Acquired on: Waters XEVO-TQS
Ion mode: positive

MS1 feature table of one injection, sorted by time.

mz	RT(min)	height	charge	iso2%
292.808	5.69	9.3e6	-	-
117.992	5.69	8.0e6	-	-
116.006	5.69	7.8e6	-	-
311.184	5.73	1.4e7	-	-
311.312	5.73	1.3e7	-	-
237.548	5.73	1.2e7	-	-
311.440	5.73	1.0e7	-	-
354.468	5.73	8.3e6	-	-
178.316	5.73	7.7e6	-	-
73.803	5.73	7.2e6	-	-
293.192	5.76	1.2e7	-	-
293.000	5.76	1.2e7	-	-
352.035	5.79	2.3e7	-	-
310.928	5.79	1.6e7	-	-
293.064	5.79	1.3e7	-	-
292.872	5.79	1.1e7	-	-
293.256	5.79	1.1e7	-	-
293.320	5.79	9.7e6	-	-
293.384	5.79	9.6e6	-	-
73.931	5.79	8.8e6	-	-
116.263	5.79	7.8e6	-	-
322.453	5.79	6.8e6	-	-
440.904	5.79	6.7e6	-	-
309.263	5.83	9.6e7	-	-
309.071	5.83	9.6e7	-	-
309.007	5.83	9.4e7	-	-
308.879	5.83	8.8e7	-	-
309.327	5.83	8.4e7	-	-
308.815	5.83	8.2e7	-	-
308.751	5.83	7.9e7	-	-
309.199	5.83	7.8e7	-	-
309.391	5.83	7.3e7	-	-
308.687	5.83	6.8e7	-	-
309.455	5.83	6.7e7	-	-
309.519	5.83	6.4e7	-	-
308.623	5.83	6.0e7	-	-
309.584	5.83	5.0e7	-	-
308.559	5.83	3.6e7	-	-
309.648	5.83	3.2e7	-	-
310.544	5.83	1.4e7	-	-
293.448	5.83	9.8e6	-	-
292.744	5.83	9.0e6	-	-
178.060	5.83	8.0e6	-	-
217.057	5.83	7.1e6	-	-
293.640	5.83	6.8e6	-	-
353.507	5.83	6.8e6	-	-
178.252	5.86	9.5e6	-	-
178.188	5.86	8.3e6	-	-
177.739	5.86	6.2e6	-	-
100.445	5.86	5.9e6	-	-
279.681	5.90	2.8e7	-	-
292.936	5.90	1.0e7	-	-
293.512	5.90	8.8e6	-	-
177.931	5.90	8.0e6	-	-
177.803	5.90	6.8e6	-	-
280.322	5.93	1.6e7	-	-
280.514	5.93	1.2e7	-	-
182.478	5.93	9.6e6	-	-
178.124	5.93	8.2e6	-	-
182.030	5.96	1.2e7	-	-
181.838	5.96	1.1e7	-	-
329.625	5.96	9.7e6	-	-
329.689	5.96	9.3e6	-	-
326.423	5.96	9.1e6	-	-
74.059	5.96	8.5e6	-	-
328.536	5.96	6.8e6	-	-
235.179	5.96	6.5e6	-	-
239.021	5.96	6.2e6	-	-
217.185	5.96	5.7e6	-	-
194.069	6.00	4.6e7	-	-
194.197	6.00	4.5e7	-	-
194.261	6.00	4.4e7	-	-
193.876	6.00	4.2e7	-	-
194.005	6.00	3.9e7	-	-
194.325	6.00	3.5e7	-	-
99.932	6.00	1.0e7	-	-
74.123	6.00	8.3e6	-	-
236.587	6.00	7.4e6	-	-
171.016	6.00	6.3e6	-	-
147.706	6.00	6.0e6	-	-
234.987	6.00	5.8e6	-	-
214.240	6.03	2.3e7	-	-
214.048	6.03	2.3e7	-	-
213.855	6.03	2.1e7	-	-
214.176	6.03	2.1e7	-	-
214.368	6.03	2.0e7	-	-
213.983	6.03	2.0e7	-	-
213.919	6.03	2.0e7	-	-
214.112	6.03	2.0e7	-	-
214.432	6.03	1.8e7	-	-
214.304	6.03	1.8e7	-	-
213.727	6.03	1.4e7	-	-
214.560	6.03	1.2e7	-	-
182.350	6.03	1.2e7	-	-
182.542	6.03	1.0e7	-	-
99.804	6.03	1.0e7	-	-
99.740	6.03	9.4e6	-	-
99.676	6.03	8.7e6	-	-
99.612	6.03	8.4e6	-	-
166.405	6.03	7.2e6	-	-
